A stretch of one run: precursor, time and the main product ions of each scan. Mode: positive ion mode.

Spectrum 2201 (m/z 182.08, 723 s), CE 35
m/z,Abund
136.18,27
165.15,100

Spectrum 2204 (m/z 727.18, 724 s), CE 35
m/z,Abund
389.14,100
551.20,19

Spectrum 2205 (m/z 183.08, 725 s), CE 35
m/z,Abund
136.30,7
137.22,24
165.24,20
166.13,100

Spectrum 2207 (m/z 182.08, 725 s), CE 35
m/z,Abund
136.17,27
165.16,100

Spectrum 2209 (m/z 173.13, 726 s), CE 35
m/z,Abund
55.31,10
59.39,18
73.38,8
88.06,12
117.12,45
127.09,27
128.13,9
129.29,16
130.40,58
131.39,28
143.53,25
145.18,88
155.21,100
164.28,15

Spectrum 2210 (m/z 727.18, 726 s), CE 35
m/z,Abund
389.15,100
551.11,16

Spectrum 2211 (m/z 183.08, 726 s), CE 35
m/z,Abund
136.25,14
137.23,22
165.16,43
166.11,100

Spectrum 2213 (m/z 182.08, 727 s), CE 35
m/z,Abund
136.18,25
165.13,100

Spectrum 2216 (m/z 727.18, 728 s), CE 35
m/z,Abund
389.11,100
551.21,17

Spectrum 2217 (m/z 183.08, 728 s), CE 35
m/z,Abund
136.19,12
137.27,25
165.18,37
166.14,100

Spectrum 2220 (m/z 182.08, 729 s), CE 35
m/z,Abund
136.18,25
165.10,100

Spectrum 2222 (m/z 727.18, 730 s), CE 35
m/z,Abund
389.10,100
551.18,16

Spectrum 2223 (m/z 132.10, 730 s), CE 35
m/z,Abund
86.27,100

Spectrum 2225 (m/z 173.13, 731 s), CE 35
m/z,Abund
59.24,16
117.23,21
127.12,33
128.24,19
129.13,12
130.38,18
131.24,29
132.04,46
145.22,29
149.72,15
150.43,20
152.08,18
155.19,100
156.32,38

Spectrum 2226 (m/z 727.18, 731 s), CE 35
m/z,Abund
389.10,100
551.12,18

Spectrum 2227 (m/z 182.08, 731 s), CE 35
m/z,Abund
136.19,26
165.08,100

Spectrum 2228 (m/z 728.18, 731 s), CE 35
m/z,Abund
389.08,76
390.18,100
551.13,9
552.12,23

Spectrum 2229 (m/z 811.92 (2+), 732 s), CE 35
m/z,Abund
666.68,14
680.30,39
680.98,48
722.64,6
723.38,13
736.83,49
737.50,100
788.74,21
789.50,7
793.99,11
1164.43,7
1165.58,10
1166.51,17
1223.62,9

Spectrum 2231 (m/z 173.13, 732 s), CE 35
m/z,Abund
59.32,25
113.25,37
116.65,24
117.31,27
127.14,39
130.31,20
131.20,35
132.22,83
143.25,30
145.14,66
152.53,30
155.11,100
156.19,43
164.29,34

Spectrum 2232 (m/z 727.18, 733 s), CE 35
m/z,Abund
389.12,100
551.13,17

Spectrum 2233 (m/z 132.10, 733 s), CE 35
m/z,Abund
86.25,100

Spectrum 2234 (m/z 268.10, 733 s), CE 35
m/z,Abund
136.17,100

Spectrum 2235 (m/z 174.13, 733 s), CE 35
m/z,Abund
114.21,47
118.27,22
128.26,63
132.21,34
133.12,17
143.70,28
144.38,20
146.16,30
150.86,34
153.18,100
155.97,70
157.12,26
161.82,17
164.72,26

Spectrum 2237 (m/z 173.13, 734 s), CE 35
m/z,Abund
59.39,15
113.22,37
117.25,14
127.22,23
130.35,25
131.18,26
132.17,100
145.14,37
150.08,15
152.37,23
155.18,44
156.18,40
160.99,20
164.25,11

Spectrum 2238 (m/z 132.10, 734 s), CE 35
m/z,Abund
86.30,100

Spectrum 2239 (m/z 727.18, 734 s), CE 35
m/z,Abund
389.11,100
551.17,15

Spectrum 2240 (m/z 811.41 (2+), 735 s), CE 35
m/z,Abund
666.21,17
680.23,54
681.00,16
722.76,17
728.16,7
736.41,23
737.03,100
788.24,15
788.89,7
793.62,8
794.46,6
1164.47,9
1165.48,20
1222.55,9

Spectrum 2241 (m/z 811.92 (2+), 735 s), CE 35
m/z,Abund
666.51,22
680.37,41
681.02,45
723.38,13
728.64,7
736.87,78
737.56,100
788.80,24
789.43,9
794.11,13
1164.51,7
1165.54,12
1166.57,18
1223.46,9

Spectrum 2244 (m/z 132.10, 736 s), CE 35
m/z,Abund
86.26,100

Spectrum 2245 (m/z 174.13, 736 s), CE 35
m/z,Abund
114.34,48
117.65,22
128.18,100
132.29,77
133.07,24
143.80,57
146.25,40
151.02,22
153.17,65
156.14,91
157.29,57
159.29,30
162.13,49
165.01,69

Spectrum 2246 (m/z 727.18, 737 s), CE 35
m/z,Abund
389.10,100
551.12,17

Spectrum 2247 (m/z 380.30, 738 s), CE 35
m/z,Abund
249.07,26
311.95,100

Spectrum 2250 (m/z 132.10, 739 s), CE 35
m/z,Abund
86.25,100

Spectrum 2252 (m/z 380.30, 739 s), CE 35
m/z,Abund
249.06,34
311.93,100

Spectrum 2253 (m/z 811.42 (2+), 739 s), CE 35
m/z,Abund
666.23,10
680.22,44
681.02,11
722.93,12
728.18,7
736.94,100
737.89,4
788.50,15
793.62,10
1066.51,5
1164.49,6
1165.47,15
1166.55,4
1222.52,7

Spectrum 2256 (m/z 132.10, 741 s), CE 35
m/z,Abund
86.29,100

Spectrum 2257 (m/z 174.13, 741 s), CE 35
m/z,Abund
114.33,44
118.20,25
128.23,91
131.78,31
132.50,81
143.72,28
146.27,22
151.01,53
153.24,100
155.70,37
156.30,93
157.29,26
162.40,23
164.99,66

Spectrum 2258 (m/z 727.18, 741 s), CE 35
m/z,Abund
389.12,100
551.08,17

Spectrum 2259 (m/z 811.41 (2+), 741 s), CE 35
m/z,Abund
666.19,13
680.28,53
681.05,9
722.78,13
723.39,5
736.77,100
737.45,31
788.43,26
793.52,10
1066.48,7
1164.52,10
1165.50,21
1166.50,7
1222.57,10

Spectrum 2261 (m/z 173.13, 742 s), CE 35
m/z,Abund
59.35,21
113.18,10
115.16,10
117.16,38
127.21,23
131.26,27
132.19,100
143.40,10
145.15,40
150.61,15
152.29,37
155.05,32
156.23,32
164.25,26

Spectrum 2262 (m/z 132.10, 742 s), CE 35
m/z,Abund
86.30,100

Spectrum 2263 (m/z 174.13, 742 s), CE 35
m/z,Abund
114.28,83
118.31,11
128.20,56
132.21,40
133.26,23
143.82,27
146.24,34
150.64,13
153.36,26
154.14,13
156.04,100
157.33,11
159.26,22
165.19,83

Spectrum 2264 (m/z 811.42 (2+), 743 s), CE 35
m/z,Abund
666.31,14
680.22,43
681.04,16
722.74,19
728.18,6
736.34,14
736.97,100
788.27,15
788.89,7
793.77,11
1066.56,6
1164.51,8
1165.50,16
1222.56,7

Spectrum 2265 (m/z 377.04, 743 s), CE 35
m/z,Abund
307.97,32
308.96,100

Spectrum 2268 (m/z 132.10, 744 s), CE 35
m/z,Abund
86.25,100

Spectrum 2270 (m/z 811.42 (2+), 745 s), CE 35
m/z,Abund
666.42,21
679.87,13
680.49,49
722.72,10
723.53,6
736.77,100
737.46,32
788.43,21
793.66,9
1066.48,9
1164.66,9
1165.55,17
1166.53,7
1222.54,7

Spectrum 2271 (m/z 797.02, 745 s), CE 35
m/z,Abund
394.37,22
440.18,26
493.40,56
517.16,49
552.18,55
613.26,10
666.12,44
734.82,23
736.39,30
738.37,100
778.31,29
780.28,31

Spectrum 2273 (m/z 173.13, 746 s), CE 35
m/z,Abund
59.38,22
113.18,22
117.30,18
127.14,28
130.40,25
131.33,38
132.23,100
143.47,13
145.21,30
150.19,14
152.40,59
155.17,77
156.14,44
164.22,47

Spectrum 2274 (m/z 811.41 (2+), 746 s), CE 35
m/z,Abund
666.33,20
680.13,50
680.94,14
723.05,15
736.67,100
737.40,32
788.52,21
793.25,6
794.01,8
1066.45,7
1164.46,11
1165.55,16
1221.55,5
1222.52,8

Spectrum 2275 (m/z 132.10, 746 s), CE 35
m/z,Abund
86.25,100

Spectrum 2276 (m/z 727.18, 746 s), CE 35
m/z,Abund
389.12,100
551.09,19

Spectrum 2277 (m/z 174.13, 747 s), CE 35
m/z,Abund
114.13,89
118.40,14
128.10,62
132.18,56
133.12,34
143.84,39
146.08,33
151.21,19
153.23,70
154.23,20
155.56,15
156.19,100
162.08,21
165.03,29

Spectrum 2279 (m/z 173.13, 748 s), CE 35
m/z,Abund
77.23,9
99.15,9
113.19,29
117.19,11
127.18,27
131.21,22
132.18,100
143.23,9
145.28,14
152.18,20
152.83,15
155.12,59
156.26,23
164.12,23

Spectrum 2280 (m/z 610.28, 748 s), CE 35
m/z,Abund
195.13,16
196.12,6
236.14,7
365.19,9
366.24,11
369.30,11
397.16,51
398.21,94
436.24,8
437.24,11
448.16,59
449.23,100
577.25,7
578.31,31

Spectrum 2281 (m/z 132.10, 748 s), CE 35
m/z,Abund
86.29,100

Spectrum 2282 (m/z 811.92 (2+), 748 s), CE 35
m/z,Abund
666.63,14
680.17,23
680.93,45
723.33,12
728.77,8
736.66,41
737.44,100
788.98,27
794.05,10
1066.37,6
1164.49,6
1165.50,13
1166.49,19
1223.56,9

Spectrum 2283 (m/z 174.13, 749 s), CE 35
m/z,Abund
114.25,77
118.32,8
128.28,46
132.02,27
133.15,12
143.86,35
145.10,12
146.19,20
151.09,22
153.42,52
155.99,100
157.17,28
159.06,8
164.91,53

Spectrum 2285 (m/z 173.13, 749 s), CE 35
m/z,Abund
59.34,16
113.16,32
117.20,19
127.12,30
130.22,15
131.28,34
132.21,100
145.15,22
150.22,16
152.36,59
155.13,72
156.18,46
160.89,9
164.09,29

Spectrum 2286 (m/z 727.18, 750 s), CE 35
m/z,Abund
389.10,100
551.09,18

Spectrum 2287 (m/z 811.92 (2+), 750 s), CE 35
m/z,Abund
666.11,7
667.03,12
680.16,23
680.89,43
723.50,12
736.63,33
737.45,100
788.82,15
794.21,9
1067.50,6
1165.50,11
1166.52,15
1222.41,5
1223.50,7

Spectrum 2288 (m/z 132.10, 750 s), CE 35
m/z,Abund
86.24,100

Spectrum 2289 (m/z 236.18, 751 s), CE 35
m/z,Abund
86.28,100
87.29,11

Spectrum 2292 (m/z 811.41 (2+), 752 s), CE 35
m/z,Abund
666.10,21
680.11,77
680.94,13
722.61,22
727.71,8
736.31,74
736.99,100
788.09,27
793.16,10
1065.44,10
1164.49,21
1165.51,16
1221.56,10
1222.60,9

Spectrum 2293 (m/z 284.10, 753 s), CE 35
m/z,Abund
152.16,100

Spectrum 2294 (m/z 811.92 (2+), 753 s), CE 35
m/z,Abund
666.66,14
679.71,9
680.73,70
723.09,17
736.81,59
737.50,100
788.80,24
793.98,11
1066.44,6
1067.40,7
1164.62,8
1165.59,12
1166.54,19
1223.49,9

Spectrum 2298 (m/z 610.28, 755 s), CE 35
m/z,Abund
195.10,18
236.21,6
365.26,9
366.20,14
368.23,10
369.23,8
397.20,62
398.21,90
436.20,10
437.11,14
448.18,60
449.22,100
577.35,9
578.22,33

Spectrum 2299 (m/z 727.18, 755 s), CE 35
m/z,Abund
389.11,100
551.10,15

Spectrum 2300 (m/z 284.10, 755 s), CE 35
m/z,Abund
152.16,100

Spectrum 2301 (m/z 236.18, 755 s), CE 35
m/z,Abund
86.26,100
87.28,12

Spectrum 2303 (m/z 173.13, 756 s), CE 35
m/z,Abund
59.41,10
117.18,20
127.09,30
128.32,12
129.36,9
131.44,29
132.17,100
145.19,24
150.13,16
152.53,76
155.10,80
156.22,28
160.99,17
164.02,44

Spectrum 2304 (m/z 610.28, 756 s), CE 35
m/z,Abund
195.13,17
236.15,9
365.18,13
366.18,12
368.22,11
369.28,8
397.21,85
398.24,84
436.04,15
437.19,11
448.21,100
449.22,83
577.21,15
578.25,31

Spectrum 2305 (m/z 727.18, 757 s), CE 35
m/z,Abund
389.14,100
551.11,16

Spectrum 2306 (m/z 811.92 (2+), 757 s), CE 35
m/z,Abund
666.21,12
667.04,12
680.25,30
680.98,38
723.54,12
728.54,5
736.63,33
737.43,100
788.79,16
794.09,11
1165.55,9
1166.58,19
1222.55,6
1223.53,7

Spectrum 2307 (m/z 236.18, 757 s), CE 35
m/z,Abund
86.26,100
87.26,15

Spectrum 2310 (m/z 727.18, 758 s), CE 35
m/z,Abund
389.10,100
551.14,16

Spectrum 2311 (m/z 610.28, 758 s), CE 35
m/z,Abund
195.16,16
196.23,7
236.21,7
365.15,9
366.18,17
368.28,8
369.21,12
397.20,64
398.17,100
436.19,10
437.21,15
448.19,72
449.16,99
578.11,43

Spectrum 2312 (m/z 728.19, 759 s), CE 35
m/z,Abund
389.13,96
390.12,100
551.09,9
552.12,27

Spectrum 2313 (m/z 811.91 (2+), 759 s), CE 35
m/z,Abund
666.71,21
680.57,45
681.50,8
722.80,7
723.48,12
736.85,51
737.50,100
788.97,21
793.78,6
1066.46,5
1164.56,5
1165.58,10
1166.51,12
1223.63,8

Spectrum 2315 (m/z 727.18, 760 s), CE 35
m/z,Abund
389.13,100
551.09,17

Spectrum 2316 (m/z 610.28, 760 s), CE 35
m/z,Abund
195.12,15
196.13,7
236.14,7
365.23,9
366.28,11
368.20,6
397.18,64
398.19,100
436.33,10
437.20,10
448.20,65
449.17,94
577.36,8
578.24,34

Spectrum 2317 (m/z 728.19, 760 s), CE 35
m/z,Abund
389.11,100
390.14,81
551.06,14
552.09,19

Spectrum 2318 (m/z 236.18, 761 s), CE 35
m/z,Abund
86.24,100
87.25,14

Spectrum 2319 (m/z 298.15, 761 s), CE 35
m/z,Abund
119.19,82
163.16,5
166.09,10
244.53,5
245.18,47
261.32,5
262.18,20
262.99,61
279.51,22
280.56,100
289.15,11

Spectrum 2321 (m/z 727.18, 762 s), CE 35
m/z,Abund
389.09,100
551.08,17

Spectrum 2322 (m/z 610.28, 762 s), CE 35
m/z,Abund
195.22,13
236.23,7
365.17,8
366.28,11
368.37,11
369.33,11
397.24,56
398.25,100
436.19,11
437.27,12
448.26,68
449.29,99
577.31,10
578.23,30

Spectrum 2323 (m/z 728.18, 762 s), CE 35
m/z,Abund
389.15,100
390.09,92
551.06,11
552.07,23

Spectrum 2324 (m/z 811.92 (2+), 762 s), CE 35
m/z,Abund
666.14,8
666.96,12
680.56,61
681.41,6
722.74,9
723.47,11
736.67,31
737.45,100
789.01,27
793.71,7
794.34,6
1165.51,11
1166.52,16
1223.55,7

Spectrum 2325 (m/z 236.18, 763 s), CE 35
m/z,Abund
86.26,100
87.29,11

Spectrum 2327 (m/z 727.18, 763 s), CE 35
m/z,Abund
389.13,100
551.14,16

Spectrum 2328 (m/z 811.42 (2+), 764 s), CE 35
m/z,Abund
666.53,17
680.34,68
722.75,11
723.37,8
736.72,100
737.41,40
788.53,23
793.64,15
1065.48,4
1066.44,9
1164.65,10
1165.57,20
1166.55,6
1222.52,10

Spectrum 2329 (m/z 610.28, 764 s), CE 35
m/z,Abund
195.14,19
196.21,6
236.19,8
365.17,7
366.23,15
368.24,8
369.28,7
397.17,58
398.19,100
436.20,8
437.22,13
448.17,59
449.25,98
578.31,38

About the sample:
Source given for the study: Spinacia oleracea
Instrument: LTQ-FT (Thermo Fisher Scientific)
Run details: tissue: leaf; organism: Spinacia oleracea; cultivar: Wasesaradaakari
Title: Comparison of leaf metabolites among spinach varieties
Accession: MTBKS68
